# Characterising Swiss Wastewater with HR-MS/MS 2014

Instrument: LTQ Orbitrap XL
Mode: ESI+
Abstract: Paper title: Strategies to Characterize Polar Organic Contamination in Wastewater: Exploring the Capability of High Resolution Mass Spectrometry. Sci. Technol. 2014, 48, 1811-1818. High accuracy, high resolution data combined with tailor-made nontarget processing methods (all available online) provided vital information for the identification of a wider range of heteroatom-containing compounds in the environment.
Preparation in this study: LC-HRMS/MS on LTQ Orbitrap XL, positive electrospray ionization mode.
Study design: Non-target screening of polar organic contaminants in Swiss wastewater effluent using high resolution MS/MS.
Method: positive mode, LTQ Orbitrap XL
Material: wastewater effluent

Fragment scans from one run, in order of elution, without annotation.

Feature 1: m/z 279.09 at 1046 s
<productMz>57.01 57.91 58.23 61.31 64.51 76.68 84.42 116.98 122.94 129.84 149.02 163.88 196.57 200.52 201.05 247.07 269.27 279.09</productMz>
<intensity>57 57 55 52 58 51 52 126 56 55 999 61 59 55 141 119 55 860</intensity>

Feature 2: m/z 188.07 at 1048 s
<productMz>84.95 88.21 106.03 110.96 123.83 131.90 141.95 145.25 145.92 155.14 156.07 158.02 158.75 159.82 170.10 170.93 172.79</productMz>
<intensity>38 64 46 40 66 230 42 85 999 45 405 123 30 282 432 182 32</intensity>

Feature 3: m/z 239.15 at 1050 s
<productMz>71.91 88.98 90.80 132.95 170.98 181.97 182.82 195.12 197.01 206.86 211.08 221.08 223.00</productMz>
<intensity>46 34 189 108 48 999 44 295 76 384 38 221 51</intensity>

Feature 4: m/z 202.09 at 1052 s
<productMz>124.03 132.05 142.03 145.89 170.02 170.86 174.04 184.01 185.04</productMz>
<intensity>31 54 36 999 418 35 67 91 136</intensity>

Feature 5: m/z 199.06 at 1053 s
<productMz>71.94 84.79 111.11 112.90 125.04 125.96 127.98 134.98 138.97 142.01 143.01 153.08 154.85 163.21 166.18 166.86 170.96 180.88</productMz>
<intensity>328 398 42 63 363 719 80 54 84 40 62 41 529 63 57 999 55 207</intensity>

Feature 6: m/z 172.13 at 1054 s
<productMz>73.00 88.90 89.85 102.00 125.91 127.08 128.05 139.95 154.00 155.00 157.99</productMz>
<intensity>45 300 246 54 144 37 87 690 258 999 41</intensity>

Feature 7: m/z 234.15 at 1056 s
<productMz>90.87 146.02 148.02 158.18 159.99 174.06 174.97 176.14 177.96 186.02 188.09 189.60 192.94 204.17 205.09 206.11 216.01 216.96</productMz>
<intensity>30 118 324 64 173 98 132 106 37 35 208 42 31 42 32 237 91 999</intensity>

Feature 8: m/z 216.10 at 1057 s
<productMz>79.07 104.02 127.00 138.93 141.75 145.94 152.14 156.93 171.04 171.85 172.97 174.02 183.87 187.97 198.04 198.96</productMz>
<intensity>38 69 32 62 50 36 62 165 323 93 68 999 146 58 176 199</intensity>

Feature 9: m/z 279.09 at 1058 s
<productMz>148.89 200.87 204.77 222.98 232.98 246.91</productMz>
<intensity>325 999 575 52 33 436</intensity>

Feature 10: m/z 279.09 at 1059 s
<productMz>60.09 61.95 65.87 79.87 84.95 98.85 101.00 115.37 125.56 131.07 136.73 145.09 149.02 201.05 232.17 235.30 247.08 279.09</productMz>
<intensity>63 73 63 58 71 64 121 63 56 68 60 58 815 119 60 56 150 999</intensity>

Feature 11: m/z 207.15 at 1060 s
<productMz>71.97 88.94 90.92 101.00 107.03 132.91 145.02 147.15 149.01 150.91 160.91 162.87 164.89 174.86 188.96</productMz>
<intensity>185 480 72 58 77 573 386 33 36 999 44 47 102 200 157</intensity>

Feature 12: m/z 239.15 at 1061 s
<productMz>71.95 90.96 115.06 125.10 164.92 170.82 182.05 182.97 191.08 192.00 192.92 195.10 197.12 203.16 207.00 208.83 211.10 221.10</productMz>
<intensity>61 90 44 42 38 62 999 92 63 60 54 319 59 75 670 100 51 383</intensity>

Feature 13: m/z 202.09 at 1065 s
<productMz>123.96 131.95 145.87 167.06 169.86 174.03 184.07 184.99</productMz>
<intensity>173 129 999 44 536 113 78 63</intensity>

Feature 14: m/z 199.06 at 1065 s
<productMz>71.79 84.86 108.71 110.99 124.98 125.96 134.73 138.98 140.83 143.05 149.09 154.86 155.58 162.96 166.83 168.75 170.87 181.13</productMz>
<intensity>123 182 70 120 219 731 150 56 80 66 56 467 46 52 999 82 104 101</intensity>

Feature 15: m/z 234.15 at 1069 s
<productMz>119.02 132.95 145.90 147.94 155.91 160.05 172.04 173.99 175.12 176.15 187.98 205.99 216.06 216.95 218.29</productMz>
<intensity>84 31 115 436 35 157 50 41 164 75 276 425 125 999 81</intensity>

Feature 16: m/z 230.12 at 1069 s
<productMz>166.00 171.06 173.96 185.81 188.04 197.87 212.07</productMz>
<intensity>35 51 999 81 119 189 86</intensity>

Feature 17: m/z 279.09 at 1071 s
<productMz>148.87 200.92 204.74 232.86 246.97 261.10</productMz>
<intensity>243 999 363 37 311 45</intensity>

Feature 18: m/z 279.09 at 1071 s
<productMz>50.33 64.39 77.65 79.19 84.95 87.73 94.71 99.40 100.66 116.98 133.76 147.13 149.02 177.21 201.05 219.06 247.07 279.09</productMz>
<intensity>59 71 62 66 92 61 61 84 65 161 60 61 870 72 166 95 134 999</intensity>

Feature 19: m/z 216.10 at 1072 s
<productMz>133.06 157.12 159.90 170.79 171.90 172.90 173.94 181.20 183.91 185.81 186.92 188.21 197.99 198.98</productMz>
<intensity>31 32 40 93 103 53 999 74 212 32 38 46 220 195</intensity>

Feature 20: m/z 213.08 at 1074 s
<productMz>71.98 73.05 80.78 82.86 88.03 108.90 121.02 135.05 137.14 138.84 140.93 152.91 163.39 166.93 171.10 180.94 194.94 196.02</productMz>
<intensity>195 59 52 106 131 78 94 54 56 54 229 354 53 85 112 999 282 100</intensity>

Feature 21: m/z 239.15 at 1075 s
<productMz>76.95 77.90 89.01 90.79 109.07 133.10 147.17 179.11 182.01 183.06 192.09 195.03 195.99 203.09 206.96 210.96 221.07 222.27</productMz>
<intensity>48 67 72 121 67 84 62 98 999 147 53 563 79 58 601 130 379 61</intensity>

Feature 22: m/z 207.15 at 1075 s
<productMz>71.99 88.95 90.78 100.86 132.97 145.04 146.78 150.94 162.96 164.98 174.82 179.19 188.99</productMz>
<intensity>124 422 104 46 733 318 42 999 41 98 370 31 147</intensity>

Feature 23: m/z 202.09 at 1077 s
<productMz>123.98 131.98 145.88 170.01 174.08 183.83 185.01</productMz>
<intensity>104 96 999 449 96 39 90</intensity>

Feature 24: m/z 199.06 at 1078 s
<productMz>71.99 84.79 111.05 124.98 125.91 134.98 140.90 143.09 152.94 154.83 155.93 157.12 163.21 166.76 168.73 170.97 180.99 181.95</productMz>
<intensity>206 263 116 227 811 110 44 40 73 425 95 34 34 999 40 162 160 92</intensity>

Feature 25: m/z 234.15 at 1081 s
<productMz>118.85 120.06 146.17 148.02 159.20 160.04 175.05 176.11 187.93 201.80 206.09 215.95 216.94</productMz>
<intensity>40 61 165 392 31 170 100 81 196 99 154 50 999</intensity>

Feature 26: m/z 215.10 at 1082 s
<productMz>84.79 106.00 114.86 140.75 151.06 158.83 168.91 170.75 182.82 184.89 186.81 196.91 200.86</productMz>
<intensity>115 61 34 161 109 167 32 999 285 74 310 49 66</intensity>

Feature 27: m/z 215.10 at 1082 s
<productMz>84.96 112.92 126.97 130.93 140.92 158.93</productMz>
<intensity>182 55 40 94 188 999</intensity>

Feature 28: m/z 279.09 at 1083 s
<productMz>148.84 200.95 204.79 219.14 223.05 246.95 261.10</productMz>
<intensity>262 999 412 35 37 310 49</intensity>

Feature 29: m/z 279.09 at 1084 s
<productMz>53.54 54.37 62.93 81.48 89.70 94.37 116.98 129.29 137.65 149.02 150.48 201.05 207.79 219.06 232.18 247.07 255.98 279.09</productMz>
<intensity>60 69 59 61 66 58 109 56 54 664 58 142 53 73 62 90 52 999</intensity>

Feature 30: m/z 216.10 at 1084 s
<productMz>106.93 131.95 144.79 157.00 171.06 171.81 173.91 183.92 185.74 186.89 187.98 198.09 198.84</productMz>
<intensity>50 32 34 125 79 44 999 207 35 49 42 134 89</intensity>

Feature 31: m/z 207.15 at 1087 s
<productMz>71.89 88.96 90.93 105.08 119.07 128.98 132.92 145.05 148.96 150.89 164.91 174.81 189.06 192.90</productMz>
<intensity>153 341 92 52 39 36 637 524 39 999 94 416 81 45</intensity>

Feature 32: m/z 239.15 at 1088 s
<productMz>71.89 78.04 90.97 111.01 146.85 164.87 170.91 176.73 177.25 179.18 182.01 193.13 195.13 196.83 207.02 208.04 211.10 221.01</productMz>
<intensity>71 32 90 59 49 38 110 37 56 50 999 82 300 88 576 93 44 231</intensity>

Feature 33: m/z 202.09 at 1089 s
<productMz>95.95 124.00 131.98 145.94 169.91 173.88 184.01 184.94 186.83</productMz>
<intensity>50 125 156 999 281 43 125 196 35</intensity>

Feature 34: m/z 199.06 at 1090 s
<productMz>71.97 84.88 96.91 111.01 112.90 124.93 125.94 134.85 138.93 141.04 142.92 152.76 154.80 156.23 166.82 170.94 181.02</productMz>
<intensity>114 111 33 53 54 212 282 98 42 35 71 32 327 31 999 64 148</intensity>

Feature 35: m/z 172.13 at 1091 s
<productMz>69.85 71.98 73.00 88.95 90.02 125.94 127.91 139.84 144.08 153.58 154.09 155.01</productMz>
<intensity>65 51 33 234 159 99 145 643 124 38 202 999</intensity>

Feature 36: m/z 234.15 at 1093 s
<productMz>118.98 119.95 146.04 148.04 158.05 160.09 174.91 176.05 188.03 189.85 191.99 201.78 206.06 216.06 216.96 219.77</productMz>
<intensity>80 49 123 249 40 128 109 49 179 37 45 174 303 73 999 42</intensity>

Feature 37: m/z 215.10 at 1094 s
<productMz>84.91 105.96 114.96 140.74 151.01 158.84 170.82 182.91 185.01 185.98 186.91 197.05 200.81</productMz>
<intensity>157 79 57 140 93 139 999 399 92 33 261 69 50</intensity>

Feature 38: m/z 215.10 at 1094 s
<productMz>84.96 112.92 126.97 130.93 140.92 158.93 176.94</productMz>
<intensity>296 92 58 116 205 999 34</intensity>

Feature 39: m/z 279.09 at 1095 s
<productMz>148.86 200.91 204.81 233.05 246.33 246.90 261.05</productMz>
<intensity>250 999 373 35 42 306 70</intensity>

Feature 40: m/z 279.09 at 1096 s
<productMz>50.85 67.18 84.96 88.23 97.03 115.04 116.98 125.34 139.49 139.59 149.02 168.71 192.83 201.05 202.37 210.09 247.07 279.09</productMz>
<intensity>55 56 99 58 57 54 85 54 54 54 586 55 59 181 55 52 103 999</intensity>

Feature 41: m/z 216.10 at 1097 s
<productMz>84.84 133.00 140.88 156.90 159.09 170.86 171.95 173.14 173.91 183.94 185.74 188.01 188.88 198.15 198.92</productMz>
<intensity>33 89 107 75 53 111 166 82 999 184 53 103 42 198 313</intensity>

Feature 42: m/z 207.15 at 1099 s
<productMz>72.00 88.99 90.91 129.10 132.88 144.97 150.98 161.08 164.89 174.87 188.97 189.94</productMz>
<intensity>76 306 130 46 523 280 999 50 101 246 103 75</intensity>

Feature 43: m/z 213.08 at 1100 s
<productMz>71.99 72.89 77.99 82.89 87.87 111.01 112.96 120.96 141.01 152.90 156.93 163.02 166.95 169.00 171.04 181.00 185.01 194.99</productMz>
<intensity>326 116 341 357 123 265 149 62 447 390 111 128 212 88 194 999 93 826</intensity>

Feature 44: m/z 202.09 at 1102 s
<productMz>96.90 124.09 131.92 145.89 159.20 169.83 174.08 184.24 185.02</productMz>
<intensity>32 135 213 999 31 441 92 140 171</intensity>

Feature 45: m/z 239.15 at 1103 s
<productMz>88.86 90.92 133.01 145.07 151.01 162.96 170.97 179.16 182.07 195.05 197.11 206.44 206.95 208.06 208.91 210.97 221.00 222.10</productMz>
<intensity>42 229 49 71 88 55 41 62 999 469 50 100 620 44 94 42 280 58</intensity>

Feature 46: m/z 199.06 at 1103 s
<productMz>71.96 84.76 99.95 110.92 121.08 125.00 126.01 127.82 137.92 138.97 143.02 153.01 154.76 155.90 166.81 169.00 170.89 181.07</productMz>
<intensity>92 217 33 123 60 208 584 41 55 47 91 41 356 31 999 133 111 131</intensity>

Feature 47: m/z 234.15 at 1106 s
<productMz>119.98 135.01 136.40 146.04 147.95 160.08 163.16 175.02 176.05 178.00 187.91 189.86 191.99 201.82 206.11 216.20 216.92 225.14</productMz>
<intensity>49 48 39 256 258 110 36 120 93 67 407 52 42 180 369 123 999 40</intensity>

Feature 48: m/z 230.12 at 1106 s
<productMz>173.89 185.85 187.94 198.00 201.70 212.00 216.10</productMz>
<intensity>999 100 98 210 52 133 33</intensity>

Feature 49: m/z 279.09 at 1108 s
<productMz>148.84 200.92 204.84 232.95 246.90 260.95</productMz>
<intensity>305 999 451 69 332 58</intensity>

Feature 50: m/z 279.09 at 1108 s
<productMz>50.43 84.27 90.77 90.98 116.98 120.90 133.19 133.20 137.39 145.83 149.02 201.05 201.60 219.13 225.02 247.07 253.03 279.09</productMz>
<intensity>56 60 54 55 155 51 51 53 57 55 548 164 50 51 62 96 56 999</intensity>

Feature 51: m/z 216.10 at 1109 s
<productMz>117.96 131.94 156.93 158.78 170.96 171.87 172.95 173.95 180.97 183.96 194.03 198.02 199.03</productMz>
<intensity>33 30 66 76 267 57 189 999 69 247 38 164 165</intensity>

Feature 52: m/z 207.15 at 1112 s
<productMz>72.03 88.89 91.00 101.05 106.86 129.19 131.88 133.02 137.12 144.99 150.95 165.09 174.90 178.99 189.13 189.91</productMz>
<intensity>175 307 73 38 58 138 57 777 53 500 999 81 270 44 198 84</intensity>

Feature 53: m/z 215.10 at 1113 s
<productMz>84.79 105.93 114.87 140.76 151.03 158.83 170.76 182.84 184.97 186.90 197.08 200.89</productMz>
<intensity>115 42 43 160 85 132 999 272 66 213 37 32</intensity>

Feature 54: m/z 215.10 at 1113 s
<productMz>84.96 112.92 126.97 130.93 140.92 144.98 158.93 176.94</productMz>
<intensity>211 90 50 96 197 39 999 36</intensity>

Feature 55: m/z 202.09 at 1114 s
<productMz>108.94 124.09 131.87 145.97 169.92 173.98 183.98 185.01</productMz>
<intensity>57 167 97 999 476 204 236 99</intensity>

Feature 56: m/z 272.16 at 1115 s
<productMz>87.87 128.30 129.14 131.96 152.88 171.04 199.00 202.06 204.00 224.87 226.06 226.90 227.97 240.12 252.83 254.15 255.12 266.58</productMz>
<intensity>51 101 214 65 102 84 999 91 179 60 358 314 99 172 48 767 350 162</intensity>

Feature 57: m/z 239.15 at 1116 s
<productMz>71.79 90.90 119.05 122.99 132.84 157.14 164.99 170.91 178.95 181.38 181.97 183.11 193.20 194.97 195.86 206.91 209.18 220.99</productMz>
<intensity>140 206 50 60 148 57 81 70 80 68 999 142 169 420 76 594 145 349</intensity>

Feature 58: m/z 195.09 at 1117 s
<productMz>130.83 132.96 137.96 144.99 148.88 153.11 162.90 177.05</productMz>
<intensity>39 60 779 64 54 37 999 162</intensity>

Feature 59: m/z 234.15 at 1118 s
<productMz>99.02 119.02 119.98 131.75 145.90 148.04 160.03 173.94 174.99 176.17 176.99 188.10 190.76 201.04 202.02 205.94 216.04 217.10</productMz>
<intensity>51 43 49 72 158 131 236 35 113 77 46 204 54 34 74 417 36 999</intensity>

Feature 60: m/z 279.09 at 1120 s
<productMz>148.86 200.94 204.76 233.07 246.86 261.04</productMz>
<intensity>255 999 290 50 370 70</intensity>
